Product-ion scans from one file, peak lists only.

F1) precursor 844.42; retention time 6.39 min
<MZ>179.85 279.38 304.27 304.31 320.73 376.38 474.68 634.65</MZ>
<int>72 69 98 100 74 77 76 71</int>

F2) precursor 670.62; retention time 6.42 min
<MZ>187.16 221.16 226.81 346.97 348.97 372.87 428.88 508.81 562.27 627.21</MZ>
<int>22 40 27 36 53 27 48 100 23 26</int>

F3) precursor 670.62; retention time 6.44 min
<MZ>221.17 250.85 252.85 348.97 426.93 428.93 429.93 430.89 444.88 507.84 508.80 509.84 510.79 589.77 591.76</MZ>
<int>4 14 8 5 5 13 20 7 6 19 48 15 5 100 40</int>

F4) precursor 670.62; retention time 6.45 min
<MZ>105.05 160.34 180.62 252.85 348.97 400.88 429.94 508.80 510.80 666.72</MZ>
<int>23 26 26 45 52 31 35 100 35 31</int>

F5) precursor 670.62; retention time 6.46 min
<MZ>250.85 252.85 589.77 591.77 670.69</MZ>
<int>5 5 100 38 4</int>

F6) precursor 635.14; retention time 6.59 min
<MZ>110.71 221.16</MZ>
<int>84 100</int>

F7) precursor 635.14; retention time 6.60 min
<MZ>221.15 231.16</MZ>
<int>100 77</int>
